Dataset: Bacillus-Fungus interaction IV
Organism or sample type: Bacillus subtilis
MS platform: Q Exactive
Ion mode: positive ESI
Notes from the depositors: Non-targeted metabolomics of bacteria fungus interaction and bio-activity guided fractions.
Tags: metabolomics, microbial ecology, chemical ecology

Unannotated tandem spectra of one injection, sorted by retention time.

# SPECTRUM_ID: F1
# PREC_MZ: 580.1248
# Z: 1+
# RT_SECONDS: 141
160.0213, 11
172.0214, 11
213.0483, 12
239.0276, 16
241.0432, 21
318.0701, 15
350.0593, 14
362.0599, 21
364.0753, 41
380.0702, 31
392.0705, 23
410.0811, 100
428.0914, 14
446.1024, 23
$$$$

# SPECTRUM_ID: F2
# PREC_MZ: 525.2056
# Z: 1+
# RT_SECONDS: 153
105.9458, 2
144.1011, 3
187.0585, 3
190.0838, 3
205.0674, 3
250.0675, 4
302.1220, 3
328.9229, 3
361.1367, 4
414.1373, 28
497.2134, 21
507.1995, 3
525.2059, 100
$$$$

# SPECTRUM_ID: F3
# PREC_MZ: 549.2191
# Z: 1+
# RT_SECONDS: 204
136.9785, 5
184.0739, 10
210.7781, 5
228.0633, 100
330.1315, 15
375.1097, 5
385.1530, 27
402.1319, 29
447.1534, 83
549.2183, 11
$$$$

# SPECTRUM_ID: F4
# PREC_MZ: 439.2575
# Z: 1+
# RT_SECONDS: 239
83.0493, 4
113.9113, 3
240.7535, 3
276.9510, 4
288.1571, 12
295.9484, 4
347.1938, 30
380.2200, 31
425.9920, 4
439.2572, 100
$$$$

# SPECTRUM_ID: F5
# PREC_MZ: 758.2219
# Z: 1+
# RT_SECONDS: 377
91.0576, 36
149.0450, 12
167.0553, 34
221.0850, 10
225.0432, 18
239.0952, 26
281.0518, 11
285.0108, 11
299.0619, 100
344.9771, 14
355.0706, 13
359.0298, 35
415.0362, 16
429.0894, 10
$$$$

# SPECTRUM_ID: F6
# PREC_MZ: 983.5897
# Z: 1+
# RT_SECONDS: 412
85.0287, 5
97.0284, 3
109.0289, 2
168.8636, 2
347.0937, 3
405.1364, 7
421.1312, 4
461.1186, 2
481.1536, 2
645.3443, 26
673.3817, 13
915.6014, 100
$$$$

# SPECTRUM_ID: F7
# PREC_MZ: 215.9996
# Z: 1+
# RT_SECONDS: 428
87.9772, 100
123.0806, 5
173.9890, 55
$$$$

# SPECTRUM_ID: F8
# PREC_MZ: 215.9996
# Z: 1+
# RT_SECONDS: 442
87.9772, 100
101.0597, 3
116.9516, 2
121.1014, 3
158.9167, 2
173.9888, 64
175.0346, 4
$$$$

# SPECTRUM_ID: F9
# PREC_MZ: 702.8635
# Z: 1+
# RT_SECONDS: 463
90.9768, 35
158.9644, 44
226.9519, 100
294.9400, 5
362.9269, 19
430.9133, 5
$$$$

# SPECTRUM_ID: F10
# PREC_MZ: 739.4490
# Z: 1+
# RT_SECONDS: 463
91.9053, 8
110.0027, 3
124.9377, 8
176.9928, 8
198.9747, 100
209.8472, 4
216.9856, 7
231.8161, 4
378.0183, 4
423.1888, 50
460.2055, 4
739.4509, 81
$$$$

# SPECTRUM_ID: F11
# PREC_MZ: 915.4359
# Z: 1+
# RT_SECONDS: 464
164.9306, 8
198.9746, 42
288.2749, 5
300.9218, 17
321.7696, 5
334.9668, 6
404.3865, 6
423.1893, 100
497.2260, 8
515.2379, 8
599.1751, 59
635.6650, 5
766.8090, 6
915.4354, 40
$$$$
